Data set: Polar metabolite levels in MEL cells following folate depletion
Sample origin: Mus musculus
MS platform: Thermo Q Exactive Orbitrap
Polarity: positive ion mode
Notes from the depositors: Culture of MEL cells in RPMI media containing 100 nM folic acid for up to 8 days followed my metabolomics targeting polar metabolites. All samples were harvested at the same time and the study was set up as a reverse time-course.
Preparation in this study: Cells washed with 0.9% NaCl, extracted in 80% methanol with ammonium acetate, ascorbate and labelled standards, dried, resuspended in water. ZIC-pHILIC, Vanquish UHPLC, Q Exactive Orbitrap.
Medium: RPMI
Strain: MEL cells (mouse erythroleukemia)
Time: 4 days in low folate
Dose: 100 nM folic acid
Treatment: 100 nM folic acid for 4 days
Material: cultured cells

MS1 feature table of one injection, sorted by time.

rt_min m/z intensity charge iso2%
0.29 140.082 7.1e4 - -
0.54 257.153 1.0e5 - -
0.54 472.112 6.1e4 - -
0.71 73.076 6.0e4 - -
0.88 614.482 5.3e4 - -
1.18 159.168 5.4e4 - -
1.31 182.190 6.1e4 - -
1.36 257.153 8.1e4 - -
1.38 73.076 6.4e4 - -
1.38 238.199 5.6e4 - -
1.41 306.300 5.5e4 - -
1.46 237.196 3.3e5 - -
1.51 199.049 6.2e4 - -
1.55 283.190 6.5e4 - -
1.55 310.310 6.0e4 - -
1.55 418.048 5.7e4 - -
1.55 297.242 5.6e4 - -
1.56 363.289 1.6e5 - -
1.56 341.305 8.7e4 - -
1.58 912.573 8.1e5 - -
1.58 84.507 7.9e5 - -
1.58 914.429 6.3e5 - -
1.58 387.289 5.7e5 1 -
1.58 928.589 5.6e5 - -
1.58 862.556 4.4e5 1 -
1.58 313.273 4.4e5 1 -
1.58 864.572 3.8e5 - -
1.58 651.534 3.6e5 - -
1.58 311.258 3.3e5 - -
1.58 680.481 2.9e5 - -
1.58 337.273 2.2e5 - -
1.58 520.508 1.3e5 - -
1.58 432.238 1.2e5 - -
1.58 445.367 1.1e5 - -
1.58 370.355 8.5e4 - -
1.60 734.496 6.6e5 - -
1.60 762.527 6.5e5 1 -
1.60 788.542 6.5e5 - -
1.60 869.371 6.0e5 - -
1.60 881.587 5.0e5 - -
1.60 930.603 5.0e5 - -
1.60 852.553 4.0e5 - -
1.60 663.453 3.9e5 - -
1.60 814.558 3.1e5 - -
1.60 900.557 2.8e5 - -
1.60 536.503 2.4e5 1 -
1.60 538.519 2.1e5 1 -
1.60 85.169 2.0e5 - -
1.60 549.487 1.8e5 - -
1.60 329.005 1.3e5 - -
1.60 312.261 1.3e5 - -
1.60 520.353 1.2e5 - -
1.60 256.226 1.2e5 - -
1.63 725.530 7.9e5 - -
1.63 838.626 7.7e5 - -
1.63 78.279 7.3e5 - -
1.63 828.552 6.7e5 1 -
1.63 81.170 6.5e5 - -
1.63 610.183 6.4e5 - -
1.63 78.503 6.1e5 - -
1.63 824.578 5.9e5 - -
1.63 92.509 5.2e5 - -
1.63 797.586 5.1e5 - -
1.63 878.570 5.0e5 - -
1.63 882.598 4.7e5 - -
1.63 820.582 4.3e5 - -
1.63 89.953 4.3e5 - -
1.63 464.372 3.6e5 1 -
1.63 85.622 3.5e5 - -
1.63 429.372 3.5e5 1 -
1.63 85.846 3.2e5 - -
1.63 822.597 3.1e5 - -
1.63 92.620 2.9e5 - -
1.63 420.318 2.7e5 - -
1.63 685.202 2.7e5 - -
1.63 85.170 2.7e5 - -
1.63 89.728 1.5e5 - -
1.63 413.265 1.4e5 - -
1.65 82.731 7.8e5 - -
1.65 83.067 6.2e5 - -
1.65 91.743 6.0e5 - -
1.65 802.593 5.3e5 - -
1.65 726.505 5.0e5 - -
1.65 818.568 4.7e5 - -
1.65 862.628 4.3e5 - -
1.65 86.727 4.3e5 - -
1.65 694.563 4.3e5 - -
1.65 628.193 2.9e5 - -
1.65 89.729 2.8e5 - -
1.65 89.840 2.4e5 - -
1.65 90.177 1.9e5 - -
1.65 445.120 1.6e5 - -
1.67 748.547 7.9e5 - -
1.67 800.577 6.6e5 - -
1.67 84.731 6.4e5 - -
1.67 87.287 6.4e5 - -
1.67 82.951 5.9e5 - -
1.67 664.526 5.3e5 - -
1.67 84.061 5.1e5 - -
1.67 684.201 4.5e5 - -
1.67 839.631 4.5e5 - -
1.67 798.562 4.4e5 - -
1.67 87.063 4.1e5 - -
1.67 78.615 4.0e5 - -
1.67 89.953 3.9e5 - -
1.67 85.842 3.9e5 - -
1.67 92.732 3.8e5 - -
1.67 81.617 3.6e5 - -
1.67 82.842 3.6e5 - -
1.67 78.391 3.1e5 - -
1.67 371.101 2.7e5 1 -
1.67 85.841 2.3e5 - -
1.67 498.399 2.3e5 - -
1.67 79.837 2.2e5 - -
1.67 88.065 2.1e5 - -
1.67 458.287 2.1e5 - -
1.67 76.950 2.1e5 - -
1.67 512.415 1.6e5 - -
1.67 413.229 1.6e5 - -
1.68 463.130 5.8e4 1 29
1.70 774.561 6.6e5 - -
1.70 796.582 6.0e5 - -
1.70 753.560 5.5e5 1 -
1.70 700.525 5.1e5 1 -
1.70 75.389 4.8e5 - -
1.70 87.509 4.6e5 - -
1.70 472.339 4.3e5 - -
1.70 804.610 4.1e5 - -
1.70 528.410 3.8e5 - -
1.70 651.441 3.7e5 - -
1.70 688.490 3.7e5 - -
1.70 81.281 3.7e5 - -
1.70 419.373 3.5e5 - -
1.70 842.660 3.4e5 - -
1.70 728.555 3.3e5 - -
1.70 803.597 3.3e5 - -
1.70 783.609 3.1e5 - -
1.70 438.378 3.0e5 - -
1.70 83.063 2.5e5 - -
1.70 391.073 2.5e5 - -
1.70 462.397 2.2e5 - -
1.70 483.408 2.0e5 - -
1.70 514.394 2.0e5 - -
1.70 480.157 1.6e5 - -
1.72 464.431 6.8e5 - -
1.72 740.556 4.7e5 - -
1.72 676.453 4.6e5 - -
1.72 435.387 3.9e5 - -
1.72 840.644 3.3e5 - -
1.72 484.384 3.3e5 - -
1.72 542.425 2.3e5 - -
1.72 370.295 2.1e5 - -
1.72 190.145 2.1e5 - -
1.72 389.111 2.1e5 1 -
1.72 532.303 2.0e5 - -
1.72 401.341 1.5e5 - -
1.72 396.295 1.4e5 - -
1.72 546.400 1.4e5 - -
1.73 417.357 3.5e5 1 -
1.73 432.368 2.0e5 - -
1.73 502.373 9.6e4 1 -
1.75 689.558 3.9e5 - -
1.75 622.406 3.5e5 - -
1.75 722.594 3.2e5 - -
1.75 335.010 2.9e5 - -
1.75 482.404 2.9e5 - -
1.75 420.367 2.3e5 - -
1.75 458.347 1.6e5 - -
1.75 344.315 1.5e5 - -
1.75 460.399 1.5e5 - -
1.75 470.368 1.5e5 - -
1.75 361.235 1.2e5 - -
1.75 330.008 1.2e5 - -
1.75 390.242 1.2e5 - -
1.75 280.175 1.2e5 - -
1.75 397.378 6.8e4 - -
1.75 405.357 5.4e4 - -
1.77 332.206 8.1e5 1 -
1.77 184.073 5.3e5 - -
1.77 675.542 4.8e5 - -
1.77 392.254 4.4e5 - -
1.77 488.358 4.0e5 - -
1.77 440.358 4.0e5 - -
1.77 422.383 3.5e5 - -
1.77 409.280 3.3e5 - -
1.77 399.394 3.1e5 - -
1.77 526.313 2.9e5 - -
1.77 530.287 2.7e5 - -
1.77 354.336 2.5e5 - -
1.77 297.082 2.1e5 - -
1.77 305.178 1.9e5 - -
1.77 413.323 1.9e5 - -
1.77 369.351 1.9e5 - -
1.77 410.347 1.9e5 - -
1.77 468.389 1.7e5 - -
1.77 406.295 1.6e5 - -
1.77 450.415 1.5e5 - -
1.77 505.411 1.4e5 - -
1.77 382.316 1.4e5 - -
1.77 402.224 1.4e5 - -
